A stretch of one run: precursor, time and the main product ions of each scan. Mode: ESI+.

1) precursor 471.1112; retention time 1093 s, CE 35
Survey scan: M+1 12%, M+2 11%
large (>10%): 251.0913 252.0339 306.0870 307.1390 340.8823 342.0186 380.1066 381.1333 | small (<10%): 177.1202 178.1311 211.1225 283.1201 284.1706 339.2125 394.9473 395.9821 412.0166 413.1525 452.2313 453.1935

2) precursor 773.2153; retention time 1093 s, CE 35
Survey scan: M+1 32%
large (>10%): 287.1603 449.2662 610.9756 731.9145 742.7116 755.2628 758.1123 | small (<10%): 593.0626 703.5383 738.1939 749.9095 751.7745 755.9911 761.4681

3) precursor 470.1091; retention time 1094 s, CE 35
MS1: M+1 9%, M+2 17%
large (>10%): 251.0374 306.0522 340.9337 380.0848 | small (<10%): 177.0769 211.0795 283.0478 339.0615 395.0489 412.1258 452.1198

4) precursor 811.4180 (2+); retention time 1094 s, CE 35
large (>10%): 666.0618 680.1036 722.7150 736.5861 737.4765 788.5659 1164.5378 1165.5619 | small (<10%): 308.1992 667.0646 680.9714 727.5921 787.8016 793.2158 794.0236 801.9940 994.6253 1065.4490 1066.5698 1166.6149 1221.6558 1222.6331

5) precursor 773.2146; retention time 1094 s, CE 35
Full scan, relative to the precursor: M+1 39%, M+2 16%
large (>10%): 287.0678 449.1935 610.9611 732.2025 751.7529 755.3121 | small (<10%): 429.1619 726.5789 741.2341 747.6721 749.7359 757.9802

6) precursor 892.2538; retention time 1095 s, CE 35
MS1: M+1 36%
large (>10%): 518.2507 560.1276 610.8265 646.7838 680.3961 729.3854 752.1436 753.3443 760.8680 761.7127 770.6379 778.0343 779.0822 788.9455 802.8983 808.4136 817.3408 818.0293 865.9111 868.8814 869.5497 874.1494

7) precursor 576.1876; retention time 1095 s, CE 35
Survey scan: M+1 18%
large (>10%): 269.1555 429.0434 557.5699 558.1950 | small (<10%): 181.2039 209.1587 308.0890 309.0836 325.9236 379.1815 397.1822 446.9666 483.0199

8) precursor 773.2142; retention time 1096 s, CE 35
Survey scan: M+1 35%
large (>10%): 287.1486 449.1691 611.0931 732.3592 751.7646 755.2482 | small (<10%): 593.0646 610.3704 728.7357 730.7244 734.3571 737.9122 742.3007 744.7663 746.3200 749.7529 756.3135 757.5202 758.4012

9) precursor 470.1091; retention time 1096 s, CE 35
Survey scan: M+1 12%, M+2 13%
large (>10%): 177.1088 251.0791 306.0208 340.9457 380.0156 | small (<10%): 211.0565 283.0669 339.0470 395.1351 412.0245 452.1385

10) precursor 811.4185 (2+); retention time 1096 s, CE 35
large (>10%): 666.0767 680.1374 722.6693 736.5812 737.4940 788.1390 1164.4966 1165.5549 | small (<10%): 308.2104 667.1064 681.0350 727.7979 789.0679 793.0363 794.0547 801.8251 994.4747 1065.5250 1066.5133 1166.5303 1221.5056 1222.4971

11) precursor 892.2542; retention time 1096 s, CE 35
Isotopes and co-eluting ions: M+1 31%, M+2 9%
large (>10%): 478.4388 538.1075 677.5024 684.2029 699.5894 723.6554 729.3597 730.2554 745.6671 761.7108 763.1909 773.8660 786.4451 802.4299 817.3524 833.3110 847.0168 855.3780 869.2651 873.0241 874.2101 877.9781

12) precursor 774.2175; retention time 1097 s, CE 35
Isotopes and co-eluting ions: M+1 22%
large (>10%): 751.7846 755.5720 | small (<10%): 611.3459 612.3117 732.4429 738.1407 761.7004

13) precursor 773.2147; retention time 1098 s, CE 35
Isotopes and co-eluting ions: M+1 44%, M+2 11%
large (>10%): 287.0984 449.1338 610.9990 755.2289 | small (<10%): 732.2977 734.3457 737.9890 749.7797 751.4410

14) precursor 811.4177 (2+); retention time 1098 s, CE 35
large (>10%): 680.0757 680.9449 736.6376 737.4455 788.0944 1164.5947 1165.5796 | small (<10%): 308.2181 665.8440 666.5733 722.4061 723.0532 727.7825 788.9938 792.6881 793.6307 801.6449 994.3773 1065.5220 1166.5983 1221.6925 1222.6277

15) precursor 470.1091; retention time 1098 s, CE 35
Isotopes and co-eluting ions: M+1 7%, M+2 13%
large (>10%): 177.0492 251.0370 306.0921 340.9176 380.1008 | small (<10%): 211.1225 283.0776 339.0498 394.9851 412.0316 452.1144

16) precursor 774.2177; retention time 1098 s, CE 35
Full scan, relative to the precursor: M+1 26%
large (>10%): 752.0681 755.5445 | small (<10%): 611.3364 732.4039 738.0141 746.2936 749.9599

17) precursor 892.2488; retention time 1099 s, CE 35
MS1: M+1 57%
large (>10%): 306.1757 444.2040 578.7573 697.2570 712.6194 730.0646 737.1868 743.5886 745.3239 752.1353 761.0862 762.7125 802.3254 803.6530 816.7660 817.4995 848.4780 868.8365 869.4412 872.5757 873.8395 874.5856

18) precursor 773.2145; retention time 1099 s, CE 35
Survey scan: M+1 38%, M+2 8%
large (>10%): 732.3109 751.6883 755.2292 | small (<10%): 287.1039 449.0570 611.0284 737.9771 749.7061 756.0452

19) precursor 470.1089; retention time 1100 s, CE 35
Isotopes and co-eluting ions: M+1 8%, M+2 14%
large (>10%): 177.0219 251.0529 306.0595 340.9113 380.0158 | small (<10%): 188.1494 211.0700 283.1448 338.9823 394.9971 412.0857 451.9762

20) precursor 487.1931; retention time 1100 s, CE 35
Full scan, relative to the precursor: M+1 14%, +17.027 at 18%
large (>10%): 325.1077 440.9382 | small (<10%): 307.1954 468.9591 472.0347

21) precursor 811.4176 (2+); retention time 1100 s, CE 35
large (>10%): 666.1418 680.0970 681.0013 736.5821 737.5023 788.5998 1164.5526 1165.4999 | small (<10%): 722.3275 723.0617 727.7290 728.6835 787.8467 793.3370 794.1358 801.6920 994.4456 1065.4744 1066.5312 1166.6045 1221.6260 1222.6620

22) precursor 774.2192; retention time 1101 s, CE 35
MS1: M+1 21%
large (>10%): 755.6483 | small (<10%): 729.0584 734.5264 738.3321 748.4089 751.9159 754.9062 756.7246

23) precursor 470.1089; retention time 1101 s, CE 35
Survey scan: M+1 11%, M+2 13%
large (>10%): 177.0647 251.0663 305.9433 340.9958 380.0418 | small (<10%): 210.9567 283.0181 339.1374 395.0496 412.0263 452.0518

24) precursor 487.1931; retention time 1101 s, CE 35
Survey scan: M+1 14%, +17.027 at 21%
large (>10%): 325.2161 | small (<10%): 307.0528 441.0340 455.6559 468.8207 471.8904

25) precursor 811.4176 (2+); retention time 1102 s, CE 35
large (>10%): 680.0955 722.5979 736.5933 737.4796 787.8304 788.6363 1164.5143 1165.5537 | small (<10%): 665.7791 666.5510 681.0583 723.4824 727.6710 793.1434 793.9387 802.0023 994.4578 1065.5162 1066.5675 1166.5801 1221.5427 1222.6305

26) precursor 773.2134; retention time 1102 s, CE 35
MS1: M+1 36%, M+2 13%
large (>10%): 732.2139 755.2637 | small (<10%): 287.0565 449.0095 610.9367 728.7578 734.3549 735.6001 738.0897 744.8576 750.0805 751.2283 751.9359 756.1624 758.7342 761.3859

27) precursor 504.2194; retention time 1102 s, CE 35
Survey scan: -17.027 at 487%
large (>10%): 184.2248 206.0728 325.2264 332.1155 339.2680 340.8727 342.1840 350.0391 357.0237 411.2720 415.9391 421.7771 441.0698 444.0083 458.0344 459.1857 466.6778 468.1916 486.0785 487.0427 489.3606 495.1569

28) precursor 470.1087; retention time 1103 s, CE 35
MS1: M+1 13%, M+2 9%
large (>10%): 177.0124 251.0757 305.9695 340.8903 380.0630 | small (<10%): 211.0520 283.1111 339.0316 395.0781 411.9524 452.0640

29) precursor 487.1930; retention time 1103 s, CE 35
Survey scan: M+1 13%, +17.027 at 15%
large (>10%): 325.1622 441.0290 469.0911 | small (<10%): 263.1795 307.2129 366.1526 376.3738 397.1506 398.1997 399.0593 400.4341 411.0176 413.2284 423.1764 443.7216 455.9939 456.9752 458.7936 468.4387 470.2546 471.7407 472.8327

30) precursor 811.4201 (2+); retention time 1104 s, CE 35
large (>10%): 666.1535 680.0995 722.7198 736.6030 737.5233 788.1434 1164.5164 | small (<10%): 456.2328 680.9014 727.8317 789.0607 793.2905 794.1774 801.3860 802.0080 994.4699 1065.4987 1066.4880 1165.5824 1166.5377 1221.5994 1222.5789

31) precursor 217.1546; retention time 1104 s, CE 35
large (>10%): 88.1092 200.1194 | small (<10%): 71.1363 171.1459

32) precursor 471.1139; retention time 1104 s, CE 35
large (>10%): 177.0269 251.0553 252.0523 306.0010 307.0208 340.9649 341.9545 380.0824 381.1015 | small (<10%): 178.0527 211.0596 212.0267 283.1570 284.0953 339.3539 340.3234 395.0122 396.1233 412.0150 413.1161 453.0747

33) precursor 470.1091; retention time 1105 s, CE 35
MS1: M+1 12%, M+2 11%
large (>10%): 177.1993 251.1132 306.1513 340.9658 380.1169 | small (<10%): 211.1358 283.1418 339.0872 395.0592 411.9371 452.0571

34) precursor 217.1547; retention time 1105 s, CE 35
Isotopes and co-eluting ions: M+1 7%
large (>10%): 88.1134 200.1487 | small (<10%): 171.1653

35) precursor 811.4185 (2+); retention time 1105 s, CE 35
large (>10%): 666.0524 679.8211 680.5309 722.6187 736.3539 737.0373 788.0772 788.9631 793.1785 801.8483 1065.5334 1164.5782 1165.5625 1221.5786 | small (<10%): 308.1876 681.5179 723.5181 793.9268 994.4324 1066.4757 1166.5894 1222.6680

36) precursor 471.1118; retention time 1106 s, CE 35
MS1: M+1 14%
large (>10%): 177.0336 251.0190 252.0508 306.0492 307.0506 340.9164 341.9319 380.0953 381.1281 | small (<10%): 178.1079 210.9605 282.9818 284.0908 396.0346 397.1463 412.9926 453.1386

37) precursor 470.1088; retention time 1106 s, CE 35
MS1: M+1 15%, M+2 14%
large (>10%): 177.1363 251.0975 305.9803 340.9978 380.0357 | small (<10%): 210.9864 283.1243 339.0124 395.0173 412.0307 452.0804

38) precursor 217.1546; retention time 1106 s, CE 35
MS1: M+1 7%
large (>10%): 88.0995 200.1076 | small (<10%): 171.1161

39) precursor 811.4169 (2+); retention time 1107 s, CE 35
large (>10%): 666.0483 680.0764 722.6387 736.5703 737.5345 788.1722 1164.5426 | small (<10%): 308.2551 680.9967 723.5657 789.1094 792.9240 793.6598 801.7703 994.4018 995.4692 1065.4824 1066.4651 1165.5199 1166.5758 1221.6030 1222.6172

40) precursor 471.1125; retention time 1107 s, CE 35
large (>10%): 177.0786 251.0632 252.1298 305.9565 307.1068 341.0771 341.9720 380.2047 381.1211 | small (<10%): 178.1042 211.0642 212.1035 282.9946 283.9470 340.3705 396.0629 413.1805 453.0392

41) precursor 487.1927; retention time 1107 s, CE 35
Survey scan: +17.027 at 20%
large (>10%): 325.2134 366.1476 398.0873 422.6650 441.0040 455.8275 458.8583 468.8631 471.8708 | small (<10%): 288.3144 332.0826 358.1335 382.7860 386.8447 397.2084 423.2883 443.0493 452.5118 454.9026 463.8712 470.9044 474.7719

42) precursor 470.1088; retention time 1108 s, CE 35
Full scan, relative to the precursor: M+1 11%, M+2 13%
large (>10%): 177.0947 251.1554 306.0438 340.8879 380.0617 | small (<10%): 211.0500 283.1559 339.1946 395.0525 412.1263 452.0123

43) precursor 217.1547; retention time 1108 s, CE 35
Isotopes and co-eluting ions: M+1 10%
large (>10%): 88.1300 200.0795 | small (<10%): 71.1239 171.2429

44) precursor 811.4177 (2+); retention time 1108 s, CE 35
large (>10%): 665.9993 680.0961 680.9925 722.6490 736.5893 737.5191 787.8307 788.5955 1164.5278 | small (<10%): 666.9185 727.7973 728.7380 793.1358 794.1098 801.6613 994.3516 995.4798 1065.4052 1066.5485 1165.5245 1221.5509 1222.5793

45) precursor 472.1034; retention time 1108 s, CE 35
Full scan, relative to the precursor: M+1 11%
large (>10%): 177.0255 251.1344 252.0024 253.0256 306.0709 341.1366 342.1664 343.0832 380.0346 381.2542 382.1679 | small (<10%): 178.0972 179.0298 211.0512 213.0329 284.9604 307.0323 308.1162 397.0698 414.1083 453.2859 454.1089

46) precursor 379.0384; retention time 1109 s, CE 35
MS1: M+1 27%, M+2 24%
large (>10%): 309.9912 310.9781

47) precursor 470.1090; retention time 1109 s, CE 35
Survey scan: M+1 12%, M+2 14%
large (>10%): 177.1019 251.0330 305.9656 340.9407 380.0639 | small (<10%): 210.9451 282.9575 339.0210 395.0919 412.0832 451.9662

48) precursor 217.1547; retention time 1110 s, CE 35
large (>10%): 88.1655 200.1095 | small (<10%): 171.2158

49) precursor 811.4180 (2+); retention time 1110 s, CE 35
large (>10%): 666.0505 679.7722 680.5484 722.6501 736.2754 737.0057 787.9217 788.7559 793.6234 1065.4561 1164.5737 1165.5769 | small (<10%): 308.1776 727.7167 737.8994 792.8179 801.7634 994.4382 1066.4747 1166.5133 1221.4755 1222.5056

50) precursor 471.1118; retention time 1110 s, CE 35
large (>10%): 177.0264 251.1186 252.1129 305.9852 307.0446 340.9704 341.9376 380.0811 381.0842 | small (<10%): 178.1201 211.1737 283.1211 284.1136 340.3511 395.9975 412.3926 413.1480 453.0109

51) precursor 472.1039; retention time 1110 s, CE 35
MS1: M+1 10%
large (>10%): 177.0996 251.0755 252.0924 253.0368 305.9242 308.0266 340.9635 342.0348 343.0192 380.0619 381.0482 382.1270 | small (<10%): 178.1483 179.0856 211.0489 213.1575 284.9318 306.9415 396.0808 397.0657 414.0919 453.8819

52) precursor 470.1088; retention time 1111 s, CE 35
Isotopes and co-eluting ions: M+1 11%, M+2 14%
large (>10%): 177.1495 251.0779 306.1259 340.8802 380.0111 | small (<10%): 211.0699 283.1012 305.0960 339.2052 395.0881 396.1794 412.0711 452.0692

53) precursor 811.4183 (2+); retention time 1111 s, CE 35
large (>10%): 680.0611 722.5964 736.5978 737.4896 788.5320 1164.5251 | small (<10%): 538.2346 665.7610 666.5566 681.0461 727.7020 787.8220 793.2100 794.0812 801.7056 994.4672 1065.4851 1066.4519 1165.5323 1166.5171 1221.5643 1222.6484

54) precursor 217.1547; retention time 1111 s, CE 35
large (>10%): 88.1566 200.0758 | small (<10%): 171.1882

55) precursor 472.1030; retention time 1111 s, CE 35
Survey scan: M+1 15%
large (>10%): 177.0496 251.0750 252.2238 253.0124 306.0353 308.0623 341.1790 342.1623 343.0333 380.0943 381.2426 382.1054 | small (<10%): 178.9974 211.1563 213.0515 285.0072 307.0668 340.3427 397.0603 414.1898 453.5175 454.2258

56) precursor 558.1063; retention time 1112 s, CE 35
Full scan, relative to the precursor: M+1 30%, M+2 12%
large (>10%): 321.1154 339.0239 393.0693 428.9472 462.1572 468.0855 469.0020 471.5143 482.9833 546.8487 | small (<10%): 208.9601 256.1700 307.1605 340.0508 380.0851 425.0834 450.0361 456.3060 465.5596 494.9038 503.1904 539.9727

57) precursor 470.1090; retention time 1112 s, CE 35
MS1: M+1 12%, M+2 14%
large (>10%): 177.0094 251.1189 305.9412 340.9927 380.0282 | small (<10%): 211.0323 283.0161 339.1504 395.0221 411.9649 452.1064

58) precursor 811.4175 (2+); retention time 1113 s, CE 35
large (>10%): 679.8584 680.5567 736.6041 737.5541 788.1429 1164.5486 | small (<10%): 308.1621 665.7971 666.5834 722.6786 727.6445 728.6369 789.1276 793.4227 801.7264 994.4248 1065.4487 1066.4517 1165.5123 1166.5725 1221.5608 1222.6653

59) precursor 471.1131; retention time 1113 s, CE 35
large (>10%): 177.0276 251.0777 252.1381 306.0690 307.0455 341.1925 342.0524 380.1573 381.0984 | small (<10%): 178.1439 211.0219 212.0843 283.0694 284.0836 339.0610 395.4160 396.0653 396.9440 413.0806 453.0719

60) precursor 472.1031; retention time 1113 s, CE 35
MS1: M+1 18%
large (>10%): 177.0975 251.0415 253.1273 305.9708 308.1243 342.2017 342.9855 380.0605 381.1890 382.0602 | small (<10%): 179.1719 211.1116 213.0642 252.1006 285.1165 307.1643 340.9717 397.0923 414.0567 454.0125

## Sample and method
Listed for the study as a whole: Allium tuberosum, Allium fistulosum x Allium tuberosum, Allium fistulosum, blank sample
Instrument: LTQ-FT (Thermo Fisher Scientific)
Sample: cultivar: Nakamidori; tissue: leaf; organism: Allium fistulosum x Allium tuberosum
Project: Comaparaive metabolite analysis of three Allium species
